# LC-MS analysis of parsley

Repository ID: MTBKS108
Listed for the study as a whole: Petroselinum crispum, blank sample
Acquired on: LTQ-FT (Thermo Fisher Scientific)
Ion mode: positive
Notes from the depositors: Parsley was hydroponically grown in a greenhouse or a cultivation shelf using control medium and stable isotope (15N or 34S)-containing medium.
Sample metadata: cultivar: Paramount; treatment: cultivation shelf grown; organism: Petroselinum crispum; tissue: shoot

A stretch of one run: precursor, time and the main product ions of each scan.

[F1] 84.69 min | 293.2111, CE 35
strong (>30%): 275.1622 237.1558
medium (5-30%): 151.1649 177.0290 121.0844 107.0043 165.1689 95.0863 149.0792 223.2151 265.1879 257.1289 123.1115 117.0379 135.1487 159.1733 235.0846 169.1171

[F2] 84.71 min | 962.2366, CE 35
strong (>30%): 944.0806 608.3046 815.4467 888.9151 665.2054 917.7728 945.1417 469.7170
medium (5-30%): 899.4473 834.3133 789.6177 679.7928 697.6966 783.5625 669.3112 799.9009 461.4225 829.6292

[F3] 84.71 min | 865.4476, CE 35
strong (>30%): 653.3995
medium (5-30%): 615.4224 703.5715 847.4200
weak (<5%): 654.4515 846.6144 838.1265 816.2734 405.2415 795.1850

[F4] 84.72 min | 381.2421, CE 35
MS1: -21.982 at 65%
strong (>30%): 363.2726
medium (5-30%): 323.1918 231.0803 296.2767
weak (<5%): 297.3314 335.0115 293.1496 309.0964 340.3303 371.6516 247.1201 353.1881 321.3654 267.2169

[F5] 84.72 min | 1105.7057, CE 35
strong (>30%): 1087.5439 1082.7662 1078.2877
medium (5-30%): 1088.3406 958.9012 811.5447 939.8870 1012.2368 986.4580 950.9806 903.5111 1086.7679 964.4323 989.4292 657.1204 907.5123 953.1255 737.7673

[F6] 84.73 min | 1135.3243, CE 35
strong (>30%): 749.5298 888.7675 824.4185 1098.8468 483.8459 900.7051 892.3510 882.3212 612.4420 545.3301 794.3810 972.0918 1030.9709 802.4595 576.6353 463.5481 1059.2605 959.0355

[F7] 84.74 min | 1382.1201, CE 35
strong (>30%): 1122.8372 1029.8979 943.3165 1363.8787

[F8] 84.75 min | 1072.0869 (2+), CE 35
strong (>30%): 1234.6891 960.2432 991.1832 778.8176 901.7424 910.4587 683.1342 1044.8413 672.4096
medium (5-30%): 610.6282 1195.6522 883.4979 918.6763 1038.4287 1054.5228 741.3877 1017.5078 1016.7996

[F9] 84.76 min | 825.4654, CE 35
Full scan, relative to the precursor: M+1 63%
strong (>30%): 807.4661 766.8623 783.4701 780.1933 618.9040 803.4899 679.6177 485.1945 808.5441 669.4877 654.6956 524.8304 272.1049
medium (5-30%): 536.3434 309.3449 809.3918 397.3365 782.7123

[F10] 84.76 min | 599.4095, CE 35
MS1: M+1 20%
strong (>30%): 507.4019 581.4732 582.5101 221.1678 508.4344
medium (5-30%): 441.4717 215.1513 391.2858 563.4711 392.3850 203.0548 222.2065 525.3627 310.8367 373.1689 299.2046 281.2400 355.1569

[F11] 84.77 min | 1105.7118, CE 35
strong (>30%): 985.0381 1046.3444 1060.1902 1087.1326 743.3799 1069.5378 994.9346
medium (5-30%): 601.6083 628.4240 812.8557 1018.5054 881.5654 608.8898 959.2692 1047.0532 567.4336 560.9539 971.8765

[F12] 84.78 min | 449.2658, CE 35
strong (>30%): 337.3852 431.2474
medium (5-30%): 430.3616 267.1661 245.1460 413.2166 389.3485 169.0956 309.3188
weak (<5%): 432.3532 391.3373 187.1119 408.1650 351.1368 343.1778 405.2740 368.3072 347.2366

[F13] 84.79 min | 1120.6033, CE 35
strong (>30%): 1102.5260 1066.7805 872.8959 587.4006 859.6610 916.2507 666.0985 1004.2455 831.4343 1016.3754 835.5165
medium (5-30%): 765.1655 878.0214 735.9440 973.0132 1086.2590 989.9060 985.7509

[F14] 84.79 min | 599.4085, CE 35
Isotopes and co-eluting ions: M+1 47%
strong (>30%): 581.4474 507.3776 582.5104 221.0591 215.1633 508.3782
medium (5-30%): 365.3234 563.5937 427.4489 222.0521 419.2124 299.2289 525.4515 265.0775 554.3513 453.4835 390.8506 233.0631

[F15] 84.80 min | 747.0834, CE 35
strong (>30%): 728.3328 729.4582 703.5340 635.4705 605.6550 659.5909 443.3929 701.3786 441.1539 700.6998 617.3226 710.1135
medium (5-30%): 674.7791 446.4203 505.2739 685.3821 299.1582 460.1555

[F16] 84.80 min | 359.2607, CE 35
strong (>30%): 341.2996 340.4140
medium (5-30%): 251.2880 323.1872 265.3196
weak (<5%): 314.3415 106.0747 202.2549 135.1406 287.2824 342.2347 242.2242 247.1796 257.1776 303.3256 206.8396 296.2168 233.2154

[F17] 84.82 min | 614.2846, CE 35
strong (>30%): 596.4575 595.3444
medium (5-30%): 365.1420 577.3960 539.5453 553.6693 564.1623 605.4842 455.5289 520.5170 303.3453 598.8344 471.1600 409.3858 522.9780 552.8661 396.9232 297.2191

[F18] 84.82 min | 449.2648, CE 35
strong (>30%): 337.3395 431.3089 430.6658
medium (5-30%): 413.2508 267.2375 245.2026 263.0814 386.8943 169.1369 391.0448 324.3419 259.1905 375.1964
weak (<5%): 266.1872 389.3713 432.2992 308.0820 403.4326

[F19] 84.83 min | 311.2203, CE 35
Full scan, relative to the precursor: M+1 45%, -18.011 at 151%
strong (>30%): 293.2292
medium (5-30%): 275.2333
weak (<5%): 283.2333 129.0669 253.0413 270.0971 265.3061 269.1150 211.0183

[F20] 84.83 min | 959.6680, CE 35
strong (>30%): 941.3588 667.6033
medium (5-30%): 804.5818 929.0870 927.0767 627.7210 711.3567 787.6979 913.6133 323.2293 915.5737 653.5099 829.3715 875.3352 517.2535 790.6158 291.2483 568.6218

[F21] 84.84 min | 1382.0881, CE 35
strong (>30%): 1232.7668 1360.5701 1075.7650
medium (5-30%): 1077.7305

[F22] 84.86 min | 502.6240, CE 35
strong (>30%): 484.4779 485.4995
medium (5-30%): 334.2680 410.4689 459.4757 494.0170 467.0594 457.2458 335.2961 345.2190 487.3157 414.0721 245.2876 443.0151 412.3702 434.8964 465.9594 440.3820

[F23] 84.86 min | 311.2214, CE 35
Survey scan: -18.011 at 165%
strong (>30%): 293.3401
medium (5-30%): 275.1798 282.9980
weak (<5%): 251.2371 129.1668 211.1696 265.2874

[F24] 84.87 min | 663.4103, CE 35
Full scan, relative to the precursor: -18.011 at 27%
strong (>30%): 607.3858 551.3857
medium (5-30%): 644.9166 645.5604 495.4950 528.4666 501.4876
weak (<5%): 517.6124 617.1898 504.3699 529.4783 443.3315 349.1945 596.6336 565.6638 537.5964 585.8195 564.9716

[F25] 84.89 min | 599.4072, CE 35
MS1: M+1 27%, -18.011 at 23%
strong (>30%): 581.4185 507.4365 221.0888
medium (5-30%): 563.4992 539.2457 390.8773 459.4288 349.3223 489.4958 209.1415 299.1157 307.2688 402.0142 525.7753 469.1826 203.1758 442.2679 525.1199

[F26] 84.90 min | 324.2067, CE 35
strong (>30%): 268.1688
weak (<5%): 212.1200

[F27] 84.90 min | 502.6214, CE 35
strong (>30%): 484.3673
medium (5-30%): 485.4113 335.2021 444.1286 345.3786 409.3743 467.3445 334.1781 453.1971 443.1717 431.8141 353.3974 293.0397 456.3301 416.3177 369.2845 299.0947 397.4294

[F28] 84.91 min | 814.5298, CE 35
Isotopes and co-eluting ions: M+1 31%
strong (>30%): 796.4836 523.2126 391.2385
medium (5-30%): 551.4787 623.5873 652.0572 680.0284 695.3636 672.5388 666.5543 325.0791 534.4982 610.6890 641.0998 769.8672 753.6752 588.7231 600.5854

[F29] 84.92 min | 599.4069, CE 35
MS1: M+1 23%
strong (>30%): 581.5036 507.4235 221.1673
medium (5-30%): 580.8488 349.2885 233.1860 275.2263 563.8185 203.2356 525.4644 365.1309 569.3685 209.2074 501.5196 391.3471 441.4818 555.4225 489.5923

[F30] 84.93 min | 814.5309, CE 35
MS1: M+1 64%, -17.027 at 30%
strong (>30%): 796.4357 658.7170 797.1557 533.2164 612.0826 523.1625 656.4857 633.8751 736.6072 503.2367
medium (5-30%): 652.5720 477.2722 768.0663 553.1516 505.3536 506.3635 560.3924 600.3208

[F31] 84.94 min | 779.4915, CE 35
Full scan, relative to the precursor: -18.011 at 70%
strong (>30%): 761.5511 735.6019
medium (5-30%): 687.7704 519.4426 565.7573 721.6517 376.6604 396.4796 491.4688 743.0092 760.4918 509.3574 545.7208 560.6088 732.6960 579.2307 605.3536 561.4960

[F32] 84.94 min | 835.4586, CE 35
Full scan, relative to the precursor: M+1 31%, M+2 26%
strong (>30%): 816.8492 533.6597 799.6453 803.2041 817.6157 789.3077 636.4293 635.0999
medium (5-30%): 337.3903 759.9142 737.4168 375.0905 765.4434 673.5595 747.7064 818.3856 507.4727 457.3428

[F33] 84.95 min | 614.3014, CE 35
strong (>30%): 595.3740 596.4050
medium (5-30%): 568.4212 578.4580 605.0423 569.4109 553.3455 440.1432 499.4424 583.1159 419.1816 537.4105 526.5125 586.5024 321.2863 416.3138 453.1406 579.5704

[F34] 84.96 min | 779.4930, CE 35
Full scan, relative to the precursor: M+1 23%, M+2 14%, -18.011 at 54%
strong (>30%): 761.5695 756.0585 760.7270 735.3929
medium (5-30%): 337.1853 743.3085 720.3782 649.4206 634.3128 549.4430 749.4860 757.0030 617.3484 530.0196 436.5338 279.2197 695.2172 717.3849

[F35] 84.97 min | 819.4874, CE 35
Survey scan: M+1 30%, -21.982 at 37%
strong (>30%): 491.3695 569.3531
medium (5-30%): 351.1807 800.8014 749.4666 721.4448
weak (<5%): 657.6291 801.7294 570.3504 791.7430 773.5043 523.4663 492.4304 746.5521 621.2997 495.0895

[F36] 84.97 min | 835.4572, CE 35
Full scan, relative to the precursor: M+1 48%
strong (>30%): 817.7386 700.2645 701.5131 635.6511 818.5897 677.0944 746.4751 584.4258 567.4807 551.4323 663.1140 791.3483 803.4858 491.4758
medium (5-30%): 561.3649 714.7239 695.4617 729.1509

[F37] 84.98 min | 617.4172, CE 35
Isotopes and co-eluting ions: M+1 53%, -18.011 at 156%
strong (>30%): 599.3616
medium (5-30%): 221.1293 537.1549 425.4364 581.4517 391.2844 407.3370 287.2164 209.1347 600.3872 307.2753 524.3589 397.4412 573.2285 575.1414 203.2310 525.5856 265.0823

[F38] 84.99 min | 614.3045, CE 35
strong (>30%): 595.5273 596.4516 553.1329
medium (5-30%): 554.1521 582.8436 570.3256 581.4808 578.2409 482.3345 521.3129 597.4460 479.9607 511.2697 567.0607 585.3180 550.5959 542.9142 409.3638

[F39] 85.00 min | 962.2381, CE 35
strong (>30%): 943.7568 929.9849 887.6580 829.5077 774.4518 493.5280
medium (5-30%): 801.3494 718.7128 670.8091 407.2427 583.6324 798.5574 843.5799 640.5693 806.9277 915.8382 915.2084 913.7672

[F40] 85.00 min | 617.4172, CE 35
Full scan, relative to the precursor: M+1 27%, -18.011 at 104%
strong (>30%): 599.4943 581.3786 537.4803
medium (5-30%): 286.1174 598.6099 425.2469 391.2435 221.2331 407.2061 525.5858 249.2480 397.3961 531.1866 536.2717 557.5591 225.0742 563.3832 309.1816

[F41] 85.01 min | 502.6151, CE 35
strong (>30%): 484.3945 485.2897
medium (5-30%): 345.1464 351.4343 459.4059 334.2866 471.4131 445.4516 430.0721 363.3959 353.3680 365.9904 441.2408 322.1667 330.3116 167.1395 251.0617 323.0859

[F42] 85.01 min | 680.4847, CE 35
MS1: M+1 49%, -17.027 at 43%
strong (>30%): 662.5576 661.8262
medium (5-30%): 399.6854 435.9829 526.8970 663.3292 352.2369 539.2702 537.2869 300.8688 582.3183 589.4627 517.3300 380.1359 388.3013 515.7243 451.5155 576.7073

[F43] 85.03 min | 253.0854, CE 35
strong (>30%): 197.1480 151.0132 235.0914 225.1974 238.1159
medium (5-30%): 211.0893 207.1124 129.0455 177.1253 224.1820 234.2532 195.2262 152.0547 217.1701 133.1065 179.0267 223.1188 169.0723

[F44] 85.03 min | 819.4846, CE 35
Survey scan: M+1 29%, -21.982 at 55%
strong (>30%): 491.3478 569.4523
medium (5-30%): 351.2652
weak (<5%): 800.9682 749.5691 663.5022 657.5924 492.6891 801.7204 721.7617 780.4259 669.5922

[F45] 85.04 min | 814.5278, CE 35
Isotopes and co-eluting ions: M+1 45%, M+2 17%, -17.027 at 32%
strong (>30%): 797.5479 505.4478 551.5071 798.1913
medium (5-30%): 589.5629 487.1896 796.8558 769.6131 316.9348 753.1418 657.4491 491.3718 625.3915 433.2350 771.6218 533.5568 761.4429 782.2608

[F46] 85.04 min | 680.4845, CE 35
strong (>30%): 662.4611 620.4752 520.5461 661.7316 663.0797 413.2751 622.5367 624.5483 524.1188 635.3483
medium (5-30%): 494.4414 558.4654 511.4713 245.2935 538.9278 606.5858 663.6917 636.8867

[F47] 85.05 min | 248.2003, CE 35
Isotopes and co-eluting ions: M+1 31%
strong (>30%): 122.0058 104.9679
weak (<5%): 233.0452 207.1079

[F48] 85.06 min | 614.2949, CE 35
strong (>30%): 595.3968 596.3865
medium (5-30%): 539.4277 553.3931 187.1008 578.3318 393.3353 568.4048 569.4659 541.5144 365.3443 507.4857 415.5043 387.3313 583.8381 394.7351 431.3154 551.7629

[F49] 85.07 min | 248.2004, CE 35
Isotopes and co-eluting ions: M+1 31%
strong (>30%): 121.9911 104.9817
weak (<5%): 233.0963

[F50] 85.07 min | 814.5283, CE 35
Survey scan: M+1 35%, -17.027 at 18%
strong (>30%): 797.6895 796.8766 505.4001 681.5612 551.3273 713.6161 504.6993
medium (5-30%): 291.2609 507.3896 351.1830 727.4874 771.5327 744.5983 565.7662 755.7003 753.9262 705.5251 630.6651

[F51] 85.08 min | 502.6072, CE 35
strong (>30%): 484.4389 485.2615
medium (5-30%): 334.2192 446.9502 410.4333 357.0988 345.2383 237.1463 441.2858 449.5125 329.2814 255.1852 287.3244 443.9195 365.0854 411.2700 215.2136 487.8378

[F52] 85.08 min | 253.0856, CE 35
strong (>30%): 197.1346 151.0110 235.2014 225.1658
medium (5-30%): 211.1344 238.1407 128.9647 169.0564 179.1449 167.1229 175.0195 224.0798 151.9571 207.0987 212.0105 195.0954 183.0473 176.9926

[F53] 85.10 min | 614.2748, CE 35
strong (>30%): 595.4368 596.4412
medium (5-30%): 604.8554 553.4448 577.4102 401.2100 433.1678 567.3033 570.6644 581.4746 503.5311 523.1149 558.6468 497.2523 483.3705 413.0383 313.1394 351.7711

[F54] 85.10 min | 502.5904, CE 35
strong (>30%): 484.4579 485.3910 442.4048
medium (5-30%): 428.3350 444.4657 456.8279 345.2218 446.5263 335.2073 389.0288 385.3825 424.7023 408.8370 440.9637 473.1826 395.4318 316.3318 390.7615

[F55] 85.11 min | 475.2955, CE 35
strong (>30%): 419.1678 363.1909
medium (5-30%): 457.1914
weak (<5%): 429.4938

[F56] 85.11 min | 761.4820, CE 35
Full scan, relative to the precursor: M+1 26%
strong (>30%): 549.4441 453.2914 743.5937
medium (5-30%): 581.4879 565.4896 599.4020 701.3553 725.8444 550.6242 722.9308 733.4631 717.0800 728.7883 575.5779 687.5549 559.3702 299.0004 698.4479

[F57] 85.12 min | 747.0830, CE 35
strong (>30%): 729.5082 728.3610 714.7748 613.5212 605.5262 611.3836 283.3420
medium (5-30%): 683.1354 392.2465 561.4647 511.5009 701.0788 711.1009 724.0243 688.3566 408.3723 421.4075 533.3132

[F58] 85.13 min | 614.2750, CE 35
strong (>30%): 595.4511 596.4183 567.5829
medium (5-30%): 499.3480 503.7386 479.4771 433.9402 541.4216 553.4868 551.5837 586.8812 383.1357 538.5236 343.9182 183.2211 597.2357 555.4570 413.3304

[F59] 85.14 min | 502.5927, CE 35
strong (>30%): 484.3198 485.4760 467.2954
medium (5-30%): 335.3683 456.5289 377.4628 458.7935 474.5538 281.1684 472.3812 466.4465 493.1015 473.3392 486.2716 410.3687 450.8436 370.0557 374.3725

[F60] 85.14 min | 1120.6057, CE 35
strong (>30%): 1068.7883 946.4890 879.0718 990.3975 819.9176 900.5558 689.1776 677.6313 568.6458 761.3535 1063.8225 994.3313 573.3807 1084.5107 1077.0304 793.1934 657.5026
medium (5-30%): 1073.4882

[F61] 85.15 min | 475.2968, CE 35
strong (>30%): 419.1799 363.2313
medium (5-30%): 457.4666
weak (<5%): 456.8096 429.2222 421.4709 426.5248 417.3930 247.1652 291.1096 329.3558 438.9303 447.4064 375.1652

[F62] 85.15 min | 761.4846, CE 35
strong (>30%): 549.4539 453.2727 743.3134
medium (5-30%): 609.4012 555.4413 743.9304 454.3367 671.2158 513.6097 550.5345 725.4405 715.1653 717.3807 675.6408 507.4738 689.8348 659.3510 581.4271

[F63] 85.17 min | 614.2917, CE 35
strong (>30%): 596.5015 595.3841
medium (5-30%): 597.3672 277.2296 381.2906 431.1711 434.9949 539.3893 555.3215 541.5021 552.9937 568.3909 418.4665 506.4028 550.9188 522.4499 567.7760 331.0438

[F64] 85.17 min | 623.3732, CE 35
strong (>30%): 605.5223 563.4107
medium (5-30%): 604.7338 227.1727 537.2526 591.1681 335.1890 565.1104 587.0869 369.2493 577.4599 405.4427 498.9518 562.2836 549.5285 456.6801 435.4587 596.6413

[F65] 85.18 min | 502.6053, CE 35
strong (>30%): 484.2124 485.2757
medium (5-30%): 288.3101 475.7565 334.3217 293.2825 335.2383 474.0544 300.0845 336.3036 459.5229 348.0804 467.1582 466.1822 410.3205 345.2206 425.0906 281.2047

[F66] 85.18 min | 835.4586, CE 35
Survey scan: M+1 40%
strong (>30%): 800.3168 776.1306 507.3655 792.4909 557.3965 737.2963 585.5117 721.5010 674.3192 520.4099 567.4792 443.3677 818.8640 772.9289 668.3645
medium (5-30%): 636.6541 670.3088 601.6176

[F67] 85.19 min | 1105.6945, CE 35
strong (>30%): 1087.5698 814.3979 785.7002 856.5127
medium (5-30%): 694.0206 1033.2684 1060.5576 1069.5302 972.3552 974.8459 860.6724 703.6216 1007.6621 747.6255 806.6278 1059.7524 668.6960 509.6069

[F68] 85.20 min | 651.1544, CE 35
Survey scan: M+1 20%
strong (>30%): 271.1277 519.2206
weak (<5%): 433.0281 565.0737 632.5162 633.4442 475.2594 403.2798

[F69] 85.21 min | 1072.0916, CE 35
strong (>30%): 1053.2081 987.2803 1053.8481 891.6613 1035.3330 1025.2791 687.6962 925.2515 908.6633 563.7055 945.9519 973.1729 889.8317 762.7111 702.3342 679.1373 409.2509
medium (5-30%): 930.8020

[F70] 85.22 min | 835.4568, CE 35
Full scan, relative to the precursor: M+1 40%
strong (>30%): 789.9855 335.2772 817.6390 507.0537 487.2712 663.4063 788.3694 585.3896 735.3035 818.3259 698.8917 493.2740 337.2136 803.7139 689.1234 684.2433 456.0793 765.6006

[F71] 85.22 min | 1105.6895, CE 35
strong (>30%): 769.8918 1086.5118 877.2600 974.3120 1088.1918 537.5198 605.2546 917.5784
medium (5-30%): 1047.9215 943.4054 933.8466 716.4831 684.5546 567.3856 869.6597 971.4506 915.2239 599.4792

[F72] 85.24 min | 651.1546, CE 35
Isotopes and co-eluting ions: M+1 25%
strong (>30%): 271.1029 519.1065
weak (<5%): 565.2164 433.1597 475.1083 633.4872 632.6201

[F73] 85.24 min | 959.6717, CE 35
strong (>30%): 941.6087 622.3596 666.5813 667.4142 857.4592 441.9308 913.7974 545.5222 873.5598 799.1082 923.9797 897.2780 557.3912 825.5552 705.6641 895.3388 405.1843 922.8828

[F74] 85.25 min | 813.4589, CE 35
strong (>30%): 795.2831 649.0186 679.6677 621.5519 794.1457 802.2495 520.4499
medium (5-30%): 702.2575 533.6630 505.3335 620.7435 706.2392 557.5422 712.9604 443.3239 630.3351 521.4547 795.8953
